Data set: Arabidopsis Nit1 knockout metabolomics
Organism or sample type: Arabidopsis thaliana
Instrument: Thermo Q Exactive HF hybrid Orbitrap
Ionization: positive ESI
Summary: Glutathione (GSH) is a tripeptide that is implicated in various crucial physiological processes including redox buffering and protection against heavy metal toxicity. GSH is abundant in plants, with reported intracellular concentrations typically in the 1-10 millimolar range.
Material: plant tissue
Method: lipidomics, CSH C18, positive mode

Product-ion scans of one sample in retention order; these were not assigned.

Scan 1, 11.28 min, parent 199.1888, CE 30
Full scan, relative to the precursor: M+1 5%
m/e: 199.1890; 82.9450; 80.9481; 74.0966
intensity: 100; 1; 2; 2

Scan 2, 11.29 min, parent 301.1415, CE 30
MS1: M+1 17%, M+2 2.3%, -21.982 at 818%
m/e: 301.1421
intensity: 100

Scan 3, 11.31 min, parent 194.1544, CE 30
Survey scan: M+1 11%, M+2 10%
m/e: 194.1542; 135.0446; 129.0732; 104.0708; 98.0598
intensity: 100; 2; 1; 3; 1

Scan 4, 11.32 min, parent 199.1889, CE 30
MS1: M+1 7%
m/e: 199.1890; 100.0756; 82.9451; 80.9480; 74.0966
intensity: 100; 1; 1; 2; 1

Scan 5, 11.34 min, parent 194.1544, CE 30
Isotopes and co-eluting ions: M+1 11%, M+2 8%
m/e: 194.1543; 135.0444; 129.0732; 104.0708; 98.0602
intensity: 100; 2; 1; 2; 1

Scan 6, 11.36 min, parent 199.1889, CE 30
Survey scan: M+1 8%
m/e: 199.1889; 100.0756; 82.9449; 80.9480; 74.0965
intensity: 100; 1; 1; 2; 1

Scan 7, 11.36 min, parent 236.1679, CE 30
m/e: 236.1681; 219.0478; 171.1203; 141.0005; 135.0837; 133.1047; 107.9669; 105.0732; 104.0708; 95.0492
intensity: 45; 34; 22; 8; 5; 10; 2; 3; 100; 2

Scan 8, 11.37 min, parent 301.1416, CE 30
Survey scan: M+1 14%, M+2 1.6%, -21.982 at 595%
m/e: 301.1419; 217.8682
intensity: 100; 1

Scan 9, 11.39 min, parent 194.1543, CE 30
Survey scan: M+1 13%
m/e: 194.1542; 135.0438; 129.0734; 104.0708; 98.0601
intensity: 100; 2; 1; 2; 1

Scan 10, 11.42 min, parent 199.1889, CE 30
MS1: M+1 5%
m/e: 199.1890; 82.9451; 80.9479; 74.0965
intensity: 100; 1; 2; 2

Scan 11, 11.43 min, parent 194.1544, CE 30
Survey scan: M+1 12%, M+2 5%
m/e: 194.1542; 135.0443; 129.0730; 104.0708; 98.0601
intensity: 100; 2; 1; 2; 1

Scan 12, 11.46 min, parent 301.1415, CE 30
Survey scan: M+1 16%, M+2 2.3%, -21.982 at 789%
m/e: 301.1419; 219.1914
intensity: 100; 1

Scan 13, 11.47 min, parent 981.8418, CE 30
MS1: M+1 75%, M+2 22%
m/e: 981.8409; 703.6166; 301.2141; 109.0977; 109.0881; 95.0857; 81.0700
intensity: 100; 25; 67; 2; 3; 1; 4

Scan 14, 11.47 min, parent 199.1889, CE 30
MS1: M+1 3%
m/e: 199.1889; 100.0757; 82.9449; 80.9481; 74.0966
intensity: 100; 1; 1; 2; 1

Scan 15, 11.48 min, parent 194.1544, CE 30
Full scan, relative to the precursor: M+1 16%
m/e: 194.1542; 135.0438; 129.0730; 104.0708; 98.0601
intensity: 100; 2; 1; 2; 2

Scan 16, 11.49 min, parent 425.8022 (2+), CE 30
m/e: 668.5378; 667.5298; 425.8031; 387.2897; 331.2647; 185.0782; 184.0737; 179.1436; 175.1485; 124.9998; 95.0856; 86.0966; 81.0703
intensity: 4; 12; 9; 10; 8; 3; 100; 3; 3; 3; 3; 9; 3

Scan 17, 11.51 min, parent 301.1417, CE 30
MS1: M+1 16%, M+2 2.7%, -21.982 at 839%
m/e: 301.1422; 219.2064
intensity: 100; 1

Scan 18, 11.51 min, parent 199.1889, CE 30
m/e: 199.1890; 82.9449; 80.9481; 74.0965
intensity: 100; 1; 2; 2

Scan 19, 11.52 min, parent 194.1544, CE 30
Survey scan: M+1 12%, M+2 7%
m/e: 194.1542; 135.0441; 129.0730; 104.0709; 98.0601
intensity: 100; 2; 1; 2; 1

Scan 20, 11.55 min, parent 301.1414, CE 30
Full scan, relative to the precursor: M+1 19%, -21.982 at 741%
m/e: 301.2899; 301.1846; 301.1420
intensity: 1; 1; 100

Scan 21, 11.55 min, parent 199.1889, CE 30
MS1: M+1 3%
m/e: 199.1890; 82.9450; 80.9481; 74.0966
intensity: 100; 1; 2; 1

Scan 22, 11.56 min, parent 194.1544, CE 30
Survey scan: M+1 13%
m/e: 194.1542; 135.0441; 129.0726; 104.0708; 98.0600
intensity: 100; 2; 1; 2; 1

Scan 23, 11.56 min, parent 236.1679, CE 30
m/e: 236.1680; 219.0479; 171.1202; 143.0887; 141.0002; 135.0837; 133.1046; 105.0730; 104.0708; 95.0495
intensity: 45; 51; 19; 2; 12; 8; 14; 3; 100; 3

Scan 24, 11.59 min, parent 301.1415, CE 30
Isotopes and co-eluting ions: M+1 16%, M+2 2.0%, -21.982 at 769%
m/e: 301.1422; 216.9634
intensity: 100; 1

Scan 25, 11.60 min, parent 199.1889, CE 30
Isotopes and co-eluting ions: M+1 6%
m/e: 199.1889; 100.0759; 82.9451; 80.9480; 74.0966
intensity: 100; 1; 1; 2; 2

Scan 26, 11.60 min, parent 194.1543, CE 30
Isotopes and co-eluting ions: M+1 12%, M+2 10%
m/e: 194.1542; 135.0441; 129.0731; 104.0707; 98.0602
intensity: 100; 2; 1; 2; 1

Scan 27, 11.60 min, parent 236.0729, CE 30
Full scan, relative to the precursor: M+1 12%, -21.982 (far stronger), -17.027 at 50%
m/e: 236.0714; 219.0475; 171.1205; 143.0885; 141.0004; 135.0837; 133.1046; 107.9674; 104.0708
intensity: 7; 34; 23; 2; 6; 7; 16; 2; 100

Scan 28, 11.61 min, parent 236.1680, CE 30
m/e: 236.1680; 219.0477; 171.1204; 143.0891; 141.0008; 135.0836; 133.1047; 104.0708
intensity: 45; 39; 18; 2; 7; 9; 12; 100

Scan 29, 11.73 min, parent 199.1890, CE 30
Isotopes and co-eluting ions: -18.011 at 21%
m/e: 199.1889; 74.0966
intensity: 100; 2

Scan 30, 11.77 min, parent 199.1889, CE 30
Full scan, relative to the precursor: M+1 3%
m/e: 199.1891; 100.0759; 82.9450; 80.9478; 74.0967
intensity: 100; 1; 1; 2; 1

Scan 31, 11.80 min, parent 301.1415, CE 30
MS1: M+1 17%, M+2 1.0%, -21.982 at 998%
m/e: 301.1422
intensity: 100

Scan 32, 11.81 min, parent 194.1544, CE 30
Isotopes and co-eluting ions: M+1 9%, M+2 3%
m/e: 194.1542; 135.0444; 129.0733; 104.0709; 98.0602
intensity: 100; 1; 1; 2; 1

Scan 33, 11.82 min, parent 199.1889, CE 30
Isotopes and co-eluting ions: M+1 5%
m/e: 199.1890; 82.9451; 80.9481; 74.0964
intensity: 100; 1; 2; 1

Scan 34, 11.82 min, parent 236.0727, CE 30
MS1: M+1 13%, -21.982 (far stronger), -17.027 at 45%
m/e: 236.0724; 219.2096; 219.0478; 171.1203; 141.0010; 135.0837; 133.1046; 105.0735; 104.0708; 95.0493
intensity: 12; 3; 44; 16; 9; 9; 10; 2; 100; 3

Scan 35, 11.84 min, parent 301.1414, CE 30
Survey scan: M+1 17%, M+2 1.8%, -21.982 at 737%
m/e: 301.1420
intensity: 100

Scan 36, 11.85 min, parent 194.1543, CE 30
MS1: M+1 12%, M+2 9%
m/e: 194.1542; 135.0438; 129.0729; 104.0708; 98.0599
intensity: 100; 1; 1; 2; 1

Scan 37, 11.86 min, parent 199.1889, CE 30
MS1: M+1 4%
m/e: 199.1889; 100.0760; 82.9449; 80.9481; 74.0965
intensity: 100; 1; 1; 2; 2

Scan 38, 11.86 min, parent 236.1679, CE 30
m/e: 236.1680; 219.0476; 171.1203; 143.0880; 141.0011; 135.0835; 133.1047; 104.0708
intensity: 43; 38; 19; 5; 8; 7; 14; 100

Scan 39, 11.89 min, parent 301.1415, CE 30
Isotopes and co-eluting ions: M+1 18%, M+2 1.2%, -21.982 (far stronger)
m/e: 301.1422
intensity: 100

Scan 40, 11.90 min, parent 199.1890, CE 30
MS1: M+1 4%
m/e: 199.1890; 82.9450; 80.9479; 74.0967
intensity: 100; 1; 2; 2

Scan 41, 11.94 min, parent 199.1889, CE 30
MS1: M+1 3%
m/e: 199.1889; 100.0759; 83.0857; 82.9449; 80.9480; 74.0965
intensity: 100; 1; 1; 1; 2; 1

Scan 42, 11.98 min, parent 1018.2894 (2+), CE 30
m/e: 503.1087; 430.0902; 429.0893; 415.0368; 371.1012; 360.0270; 359.0287; 357.0689; 356.0708; 355.0703; 344.9767; 300.0626; 299.0620; 295.1031; 286.0093; 285.0100; 281.0509; 240.0962; 239.0953; 226.0443; 225.0432; 223.0638; 221.0845; 167.0556; 149.0448; 91.0575; 80.9480; 73.0470
intensity: 7; 11; 33; 10; 14; 12; 51; 8; 25; 92; 7; 18; 100; 12; 7; 30; 8; 13; 84; 8; 55; 25; 12; 39; 10; 52; 13; 28

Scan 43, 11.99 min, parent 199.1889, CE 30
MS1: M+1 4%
m/e: 199.1889; 100.0756; 82.9450; 80.9480; 74.0965
intensity: 100; 1; 1; 1; 2

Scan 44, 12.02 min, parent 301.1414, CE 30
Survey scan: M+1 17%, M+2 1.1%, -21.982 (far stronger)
m/e: 301.1424
intensity: 100

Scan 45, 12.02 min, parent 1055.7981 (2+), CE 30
m/e: 430.0903; 429.0894; 415.0361; 373.0795; 371.1011; 361.0277; 360.0293; 359.0287; 357.0677; 356.0712; 355.0704; 301.0601; 300.0626; 299.0620; 295.1039; 286.0108; 285.0100; 241.0927; 240.0963; 239.0953; 226.0437; 225.0430; 223.0636; 221.0848; 167.0556; 149.0452; 91.0575; 73.0470
intensity: 14; 26; 8; 7; 11; 8; 18; 51; 14; 27; 84; 12; 24; 100; 10; 8; 32; 7; 19; 84; 11; 54; 22; 15; 53; 13; 59; 33

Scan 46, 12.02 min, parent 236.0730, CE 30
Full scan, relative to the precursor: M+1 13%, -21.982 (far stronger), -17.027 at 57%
m/e: 236.0724; 219.0477; 171.1205; 159.0840; 143.0879; 141.0014; 135.0839; 133.1045; 104.0708; 95.0494
intensity: 13; 50; 21; 2; 3; 13; 12; 12; 100; 3

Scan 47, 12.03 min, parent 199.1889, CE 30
m/e: 199.1891; 80.9482; 74.0966
intensity: 100; 1; 1

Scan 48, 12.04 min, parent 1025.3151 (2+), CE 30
m/e: 503.1056; 445.1202; 430.0923; 429.0896; 415.0354; 371.1008; 370.1223; 369.1219; 359.0284; 356.0713; 355.0704; 313.1143; 300.0630; 299.0621; 296.1059; 295.1033; 285.0106; 240.0958; 239.0952; 227.0217; 226.0438; 225.0431; 221.0844; 168.0555; 167.0556; 149.0455; 91.0575; 73.0470
intensity: 5; 4; 6; 17; 4; 9; 5; 21; 20; 9; 35; 7; 10; 52; 7; 28; 13; 18; 100; 5; 7; 50; 13; 5; 48; 8; 33; 14

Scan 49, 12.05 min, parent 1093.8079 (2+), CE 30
m/e: 431.0871; 430.0901; 429.0893; 371.1008; 361.0270; 360.0293; 359.0284; 357.0684; 356.0710; 355.0703; 301.0597; 300.0624; 299.0619; 287.0073; 286.0100; 285.0098; 241.0926; 240.0961; 239.0952; 226.0435; 225.0428; 223.0634; 221.0846; 168.0561; 167.0556; 149.0451; 91.0575; 73.0469
intensity: 11; 12; 22; 10; 17; 22; 49; 28; 34; 77; 25; 35; 100; 9; 12; 38; 14; 24; 86; 18; 62; 22; 15; 9; 57; 16; 70; 41

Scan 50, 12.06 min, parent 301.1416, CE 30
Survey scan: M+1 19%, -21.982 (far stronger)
m/e: 301.1423
intensity: 100

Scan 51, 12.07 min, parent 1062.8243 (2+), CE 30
m/e: 430.0903; 429.0890; 371.1011; 369.1228; 360.0295; 359.0288; 357.0696; 356.0713; 355.0704; 313.1155; 301.0593; 300.0627; 299.0621; 296.1048; 295.1035; 285.0096; 281.0501; 241.0927; 240.0962; 239.0953; 226.0437; 225.0432; 221.0847; 168.0560; 167.0557; 149.0451; 91.0575; 73.0470
intensity: 6; 14; 7; 14; 7; 22; 6; 11; 34; 6; 6; 13; 56; 7; 23; 12; 5; 7; 21; 100; 10; 53; 18; 6; 49; 13; 34; 21
